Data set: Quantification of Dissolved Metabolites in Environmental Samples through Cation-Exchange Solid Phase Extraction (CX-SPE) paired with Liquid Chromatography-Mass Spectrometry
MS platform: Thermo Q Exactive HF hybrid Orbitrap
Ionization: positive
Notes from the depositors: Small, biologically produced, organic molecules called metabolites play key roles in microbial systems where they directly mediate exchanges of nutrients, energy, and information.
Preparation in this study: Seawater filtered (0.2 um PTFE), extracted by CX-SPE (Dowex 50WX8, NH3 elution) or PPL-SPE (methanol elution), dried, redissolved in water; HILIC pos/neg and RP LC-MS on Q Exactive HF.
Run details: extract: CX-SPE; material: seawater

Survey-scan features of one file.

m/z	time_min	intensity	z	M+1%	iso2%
230.118	4.86	1.7e4	-	-	-
185.129	4.86	1.5e4	-	-	-
138.969	4.89	2.1e4	-	-	-
261.160	4.89	1.8e4	-	-	-
226.211	4.89	1.8e4	-	-	-
392.192	4.89	1.8e4	-	-	-
245.096	4.89	1.7e4	-	-	-
86.097	4.89	1.7e4	-	-	-
126.077	4.91	2.9e4	-	-	-
406.057	4.91	2.1e4	-	-	-
121.076	4.91	1.9e4	-	-	-
113.060	4.91	1.8e4	-	-	-
741.231	4.91	1.8e4	-	-	-
110.080	4.91	1.4e4	-	-	-
141.113	4.94	5.6e4	-	-	-
134.118	4.94	2.6e4	-	-	-
398.994	4.94	2.3e4	-	-	-
132.056	4.94	2.2e4	-	-	-
82.053	4.94	2.0e4	-	-	-
110.097	4.96	3.8e4	-	-	-
164.107	4.96	2.4e4	-	-	-
164.118	4.96	2.1e4	-	-	-
137.082	4.96	2.1e4	-	-	-
108.056	4.96	1.9e4	-	-	-
388.197	4.96	1.9e4	-	-	-
167.118	4.96	1.9e4	-	-	-
412.390	4.99	4.3e4	-	-	-
371.229	4.99	2.6e4	-	-	-
461.139	4.99	1.9e4	-	-	-
352.321	4.99	1.7e4	-	-	-
318.155	4.99	1.3e4	-	-	-
425.178	5.00	4.5e4	-	-	-
281.150	5.00	2.2e4	-	-	-
397.398	5.00	1.8e4	-	-	-
119.086	5.00	1.8e4	-	-	-
141.047	5.02	5.5e4	-	-	-
163.098	5.02	5.4e4	-	-	-
680.480	5.02	2.9e4	-	-	-
298.176	5.02	2.5e4	-	-	-
255.207	5.02	2.5e4	-	-	-
297.192	5.02	2.4e4	-	-	-
484.177	5.02	2.4e4	-	-	-
530.644	5.02	2.3e4	-	-	-
452.322	5.02	2.0e4	-	-	-
210.185	5.02	1.9e4	-	-	-
289.176	5.02	1.9e4	-	-	-
135.044	5.02	1.8e4	-	-	-
401.207	5.02	1.6e4	-	-	-
385.197	5.02	1.5e4	-	-	-
167.045	5.02	1.4e4	-	-	-
275.278	5.03	4.0e4	-	-	-
591.403	5.03	2.4e4	-	-	-
258.243	5.03	2.3e4	-	-	-
105.034	5.03	2.0e4	-	-	-
316.175	5.03	1.9e4	-	-	-
284.197	5.05	4.6e4	-	-	-
126.077	5.05	2.9e4	-	-	-
175.098	5.05	2.2e4	-	-	-
382.201	5.05	2.0e4	-	-	-
118.069	5.05	1.7e4	-	-	-
536.165	5.05	1.4e4	-	-	-
163.075	5.06	3.6e4	-	-	-
616.122	5.06	1.8e4	-	-	-
416.374	5.06	1.6e4	-	-	-
95.050	5.06	1.5e4	-	-	-
358.234	5.08	2.0e4	-	-	-
487.654	5.09	4.8e4	-	-	-
299.160	5.09	2.7e4	-	-	-
277.155	5.09	1.8e4	-	-	-
103.956	5.09	1.7e4	-	-	-
220.169	5.11	1.7e4	-	-	-
166.080	5.11	1.7e4	-	-	-
108.081	5.13	1.9e4	-	-	-
117.103	5.14	1.8e4	-	-	-
339.264	5.16	2.7e4	-	-	-
244.264	5.16	2.1e4	-	-	-
410.183	5.16	1.8e4	-	-	-
212.164	5.16	1.8e4	-	-	-
198.149	5.17	2.9e4	-	-	-
172.097	5.17	1.6e4	-	-	-
245.150	5.17	1.4e4	-	-	-
146.081	5.19	5.0e4	-	-	-
246.134	5.19	3.2e4	-	-	-
126.077	5.19	3.1e4	-	-	-
354.337	5.19	2.3e4	-	-	-
225.123	5.19	2.1e4	-	-	-
406.057	5.19	2.1e4	-	-	-
88.022	5.19	1.8e4	-	-	-
91.042	5.19	1.8e4	-	-	-
157.170	5.20	5.2e4	-	-	-
158.097	5.20	2.5e4	-	-	-
261.160	5.20	2.3e4	-	-	-
134.097	5.20	2.2e4	-	-	-
216.124	5.20	2.1e4	-	-	-
302.139	5.20	1.9e4	-	-	-
96.058	5.20	1.9e4	-	-	-
167.082	5.20	1.9e4	-	-	-
211.169	5.20	1.8e4	-	-	-
363.192	5.20	1.6e4	-	-	-
124.112	5.20	1.6e4	-	-	-
208.097	5.20	1.6e4	-	-	-
86.097	5.20	1.6e4	-	-	-
227.258	5.22	2.4e4	-	-	-
115.051	5.22	1.7e4	-	-	-
120.056	5.23	2.8e4	-	-	-
240.123	5.23	2.1e4	-	-	-
286.202	5.23	2.0e4	-	-	-
156.138	5.23	1.9e4	-	-	-
108.056	5.23	1.5e4	-	-	-
135.097	5.25	6.7e4	-	-	-
392.192	5.25	2.4e4	-	-	-
181.102	5.26	5.3e4	-	-	-
323.175	5.26	2.9e4	-	-	-
252.138	5.26	2.4e4	-	-	-
277.199	5.28	5.0e4	-	-	-
294.134	5.28	2.3e4	-	-	-
67.030	5.28	1.9e4	-	-	-
340.123	5.29	2.8e4	-	-	-
324.077	5.29	2.5e4	-	-	-
167.118	5.31	2.0e4	-	-	-
212.164	5.31	1.9e4	-	-	-
439.211	5.31	1.7e4	-	-	-
118.069	5.31	1.4e4	-	-	-
195.113	5.33	2.6e4	-	-	-
98.061	5.33	2.3e4	-	-	-
383.400	5.33	2.3e4	-	-	-
315.158	5.33	2.2e4	-	-	-
140.107	5.33	2.0e4	-	-	-
382.201	5.33	1.9e4	-	-	-
245.194	5.33	1.8e4	-	-	-
218.211	5.33	1.7e4	-	-	-
297.049	5.34	3.8e4	-	-	-
328.202	5.34	2.1e4	-	-	-
150.091	5.34	2.0e4	-	-	-
226.122	5.34	2.0e4	-	-	-
108.081	5.34	2.0e4	-	-	-
259.148	5.34	1.8e4	-	-	-
208.170	5.36	2.8e4	-	-	-
142.123	5.36	2.6e4	-	-	-
117.103	5.36	2.1e4	-	-	-
143.118	5.36	2.1e4	-	-	-
163.108	5.36	1.8e4	-	-	-
229.199	5.37	3.0e4	-	-	-
61.062	5.37	2.4e4	-	-	-
151.092	5.37	2.4e4	-	-	-
504.984	5.37	1.9e4	-	-	-
118.117	5.39	4.4e4	-	-	-
100.040	5.39	3.3e4	-	-	-
123.081	5.39	2.9e4	-	-	-
161.096	5.39	2.5e4	-	-	-
211.169	5.39	1.9e4	-	-	-
530.644	5.40	2.5e4	-	-	-
138.969	5.40	2.4e4	-	-	-
220.169	5.40	2.3e4	-	-	-
524.217	5.40	1.7e4	-	-	-
159.030	5.40	1.5e4	-	-	-
680.995	5.42	6.1e4	-	-	-
105.034	5.42	2.6e4	-	-	-
207.124	5.42	2.6e4	-	-	-
224.092	5.42	2.4e4	-	-	-
289.140	5.42	2.4e4	-	-	-
234.185	5.42	2.3e4	-	-	-
354.051	5.42	2.3e4	-	-	-
416.215	5.42	2.2e4	-	-	-
209.129	5.42	2.1e4	-	-	-
202.108	5.42	2.0e4	-	-	-
98.061	5.42	1.9e4	-	-	-
119.086	5.42	1.9e4	-	-	-
182.118	5.42	1.8e4	-	-	-
100.087	5.42	1.8e4	-	-	-
212.901	5.43	3.9e4	-	-	-
121.029	5.43	3.0e4	-	-	-
289.176	5.43	2.2e4	-	-	-
616.122	5.43	2.1e4	-	-	-
318.300	5.43	2.0e4	-	-	-
354.337	5.43	2.0e4	-	-	-
410.183	5.43	1.6e4	-	-	-
135.102	5.43	1.5e4	-	-	-
312.041	5.45	3.4e4	-	-	-
258.157	5.45	3.0e4	-	-	-
452.322	5.45	2.4e4	-	-	-
106.066	5.45	2.1e4	-	-	-
321.050	5.45	1.8e4	-	-	-
127.062	5.45	1.8e4	-	-	-
240.124	5.45	1.8e4	-	-	-
211.108	5.46	1.9e4	-	-	-
108.056	5.46	1.8e4	-	-	-
120.066	5.48	3.6e4	-	-	-
167.082	5.48	2.3e4	-	-	-
340.122	5.49	2.1e4	-	-	-
88.022	5.49	2.1e4	-	-	-
164.107	5.49	2.1e4	-	-	-
114.067	5.51	8.5e4	-	-	-
172.097	5.51	3.1e4	-	-	-
207.066	5.51	2.3e4	-	-	-
308.197	5.51	2.3e4	-	-	-
261.160	5.51	2.2e4	-	-	-
294.134	5.51	2.1e4	-	-	-
102.067	5.51	2.0e4	-	-	-
241.003	5.52	2.8e4	-	-	-
397.398	5.52	2.7e4	-	-	-
283.166	5.52	2.4e4	-	-	-
280.170	5.52	2.3e4	-	-	-
147.984	5.52	2.0e4	-	-	-
405.036	5.52	2.0e4	-	-	-
131.082	5.52	2.0e4	-	-	-
111.081	5.52	1.9e4	-	-	-
302.139	5.52	1.8e4	-	-	-
168.065	5.52	1.5e4	-	-	-
434.039	5.54	2.4e4	-	-	-
132.056	5.56	2.0e4	-	-	-
255.207	5.59	2.4e4	-	-	-
277.155	5.59	2.0e4	-	-	-
244.264	5.59	1.9e4	-	-	-
337.184	5.59	1.9e4	-	-	-
175.098	5.59	1.7e4	-	-	-
124.112	5.59	1.6e4	-	-	-
117.103	5.60	2.3e4	-	-	-
218.211	5.60	2.2e4	-	-	-
370.234	5.60	2.1e4	-	-	-
237.076	5.60	2.0e4	-	-	-
243.134	5.60	1.8e4	-	-	-
484.058	5.60	1.7e4	-	-	-
663.453	5.62	2.5e4	-	-	-
89.108	5.62	2.0e4	-	-	-
371.229	5.62	2.0e4	-	-	-
168.102	5.62	1.8e4	-	-	-
268.155	5.62	1.8e4	-	-	-
520.355	5.62	1.7e4	-	-	-
115.050	5.63	1.6e4	-	-	-
179.064	5.65	2.2e4	-	-	-
151.033	5.65	1.9e4	-	-	-
331.202	5.66	3.4e4	-	-	-
216.095	5.66	2.8e4	-	-	-
227.183	5.66	2.7e4	-	-	-
84.045	5.66	2.7e4	-	-	-
370.186	5.66	2.3e4	-	-	-
208.918	5.66	2.0e4	-	-	-
245.096	5.68	2.1e4	-	-	-
107.086	5.68	2.0e4	-	-	-
354.337	5.68	2.0e4	-	-	-
132.066	5.69	3.0e4	-	-	-
227.255	5.71	2.8e4	-	-	-
112.062	5.71	2.8e4	-	-	-
345.181	5.71	2.6e4	-	-	-
174.113	5.71	1.5e4	-	-	-
382.110	5.72	6.3e4	-	-	-
244.118	5.72	3.1e4	-	-	-
144.102	5.72	2.8e4	-	-	-
403.916	5.72	1.7e4	-	-	-
241.155	5.74	7.5e4	-	-	-
153.077	5.74	2.7e4	-	-	-
98.061	5.74	2.5e4	-	-	-
261.160	5.74	2.4e4	-	-	-
170.027	5.74	2.1e4	-	-	-
406.057	5.74	1.9e4	-	-	-
509.576	5.75	4.5e4	-	-	-
572.632	5.75	3.4e4	-	-	-
412.992	5.75	3.0e4	-	-	-
410.184	5.75	2.2e4	-	-	-
152.071	5.75	2.0e4	-	-	-
405.037	5.75	2.0e4	-	-	-
136.076	5.75	1.9e4	-	-	-
243.150	5.77	6.0e4	-	-	-
126.078	5.77	3.2e4	-	-	-
162.103	5.77	3.1e4	-	-	-
493.327	5.77	3.0e4	-	-	-
434.039	5.77	2.4e4	-	-	-
136.051	5.77	2.2e4	-	-	-
120.056	5.77	1.9e4	-	-	-
520.355	5.77	1.7e4	-	-	-
158.097	5.77	1.6e4	-	-	-
531.144	5.79	4.4e4	-	-	-
590.064	5.79	4.3e4	-	-	-
139.098	5.79	2.9e4	-	-	-
138.969	5.79	2.1e4	-	-	-
144.077	5.80	7.2e4	-	-	-
79.042	5.80	4.6e4	-	-	-
620.944	5.80	3.5e4	-	-	-
144.087	5.80	3.1e4	-	-	-
340.122	5.80	2.7e4	-	-	-
399.347	5.80	2.6e4	-	-	-
504.984	5.80	2.5e4	-	-	-
540.535	5.80	2.4e4	-	-	-
158.118	5.80	2.3e4	-	-	-
425.099	5.80	1.9e4	-	-	-
154.098	5.80	1.9e4	-	-	-
297.160	5.82	4.0e4	-	-	-
288.144	5.82	3.8e4	-	-	-
170.118	5.82	3.1e4	-	-	-
135.044	5.82	2.5e4	-	-	-
88.051	5.82	2.1e4	-	-	-
388.254	5.82	1.9e4	-	-	-
189.020	5.83	2.3e4	-	-	-
297.192	5.83	2.2e4	-	-	-
405.053	5.85	7.8e4	-	-	-
336.326	5.85	5.8e4	-	-	-
79.042	5.85	3.6e4	-	-	-
143.118	5.85	2.7e4	-	-	-
280.170	5.85	2.7e4	-	-	-
153.066	5.85	2.4e4	-	-	-
175.098	5.85	2.2e4	-	-	-
335.029	5.86	6.2e4	-	-	-
262.144	5.86	5.0e4	-	-	-
785.075	5.86	4.9e4	-	-	-
467.088	5.86	4.3e4	-	-	-
722.511	5.86	3.7e4	-	-	-
256.264	5.86	3.5e4	-	-	-
97.051	5.86	2.0e4	-	-	-
420.006	5.88	5.4e4	-	-	-
318.170	5.88	5.3e4	-	-	-
353.207	5.88	5.1e4	-	-	-
126.086	5.88	3.6e4	-	-	-
140.986	5.88	3.2e4	-	-	-
208.918	5.88	2.4e4	-	-	-
354.051	5.88	2.4e4	-	-	-
80.050	5.89	8.7e4	-	-	-
127.125	5.89	3.4e4	-	-	-
217.107	5.89	3.1e4	-	-	-
520.355	5.89	3.0e4	-	-	-
397.398	5.89	2.9e4	-	-	-
150.091	5.89	2.6e4	-	-	-
406.223	5.89	2.4e4	-	-	-
394.234	5.89	2.3e4	-	-	-
153.102	5.89	2.1e4	-	-	-
182.081	5.89	1.9e4	-	-	-
492.324	5.91	7.2e4	-	-	-
424.599	5.91	5.5e4	-	-	-
371.092	5.91	4.2e4	-	-	-
195.088	5.91	3.5e4	-	-	-
180.114	5.91	2.9e4	-	-	-
109.102	5.91	2.6e4	-	-	-
329.171	5.91	2.2e4	-	-	-
95.070	5.91	1.9e4	-	-	-
123.941	5.92	5.8e4	-	-	-
201.131	5.92	4.5e4	-	-	-
98.056	5.92	3.6e4	-	-	-
88.022	5.92	2.9e4	-	-	-
97.065	5.94	3.5e4	-	-	-
572.631	5.96	4.0e4	-	-	-
399.347	5.96	3.7e4	-	-	-
172.097	5.96	2.8e4	-	-	-
148.993	5.97	8.0e4	-	-	-
136.022	5.97	6.3e4	-	-	-
112.076	5.97	4.8e4	-	-	-
229.199	5.97	3.6e4	-	-	-
103.956	5.97	3.0e4	-	-	-
107.071	5.97	3.0e4	-	-	-
280.170	5.97	2.2e4	-	-	-
204.124	5.97	2.1e4	-	-	-
82.053	5.99	2.8e4	-	-	-
141.511	6.00	7.9e4	-	-	-
700.098	6.00	6.3e4	-	-	-
95.050	6.00	3.8e4	-	-	-
163.056	6.00	3.4e4	-	-	-
421.233	6.00	3.3e4	-	-	-
123.081	6.00	3.3e4	-	-	-
372.961	6.00	2.8e4	-	-	-
663.453	6.00	2.8e4	-	-	-
225.123	6.00	2.7e4	-	-	-
105.074	6.00	2.6e4	-	-	-
209.154	6.02	4.0e4	-	-	-
275.278	6.02	3.7e4	-	-	-
250.942	6.02	3.1e4	-	-	-
502.920	6.02	2.8e4	-	-	-
294.133	6.02	2.7e4	-	-	-
236.081	6.02	2.7e4	-	-	-
255.207	6.02	2.7e4	-	-	-
252.940	6.02	2.4e4	-	-	-
245.150	6.02	2.1e4	-	-	-
343.296	6.03	6.6e4	-	-	-
181.113	6.03	3.6e4	-	-	-
425.178	6.03	2.9e4	-	-	-
152.071	6.03	2.9e4	-	-	-
105.034	6.03	2.8e4	-	-	-
161.096	6.03	2.7e4	-	-	-
340.123	6.03	2.6e4	-	-	-
439.211	6.03	2.0e4	-	-	-
79.042	6.05	4.4e4	-	-	-
362.900	6.05	4.3e4	-	-	-
122.060	6.05	3.3e4	-	-	-
84.081	6.05	3.1e4	-	-	-
658.964	6.05	2.7e4	-	-	-
153.102	6.05	2.7e4	-	-	-
493.327	6.05	2.4e4	-	-	-
401.248	6.06	5.8e4	-	-	-
224.092	6.06	3.9e4	-	-	-
178.058	6.06	3.4e4	-	-	-
388.197	6.06	3.3e4	-	-	-
314.179	6.06	2.9e4	-	-	-
163.050	6.06	2.5e4	-	-	-
95.070	6.06	2.4e4	-	-	-
142.521	6.06	2.4e4	-	-	-
240.233	6.06	2.1e4	-	-	-
140.639	6.08	8.3e4	-	-	-
120.066	6.08	3.9e4	-	-	-
127.125	6.08	2.8e4	-	-	-
277.922	6.09	6.3e4	-	-	-
573.988	6.09	6.2e4	-	-	-
257.165	6.09	5.4e4	-	-	-
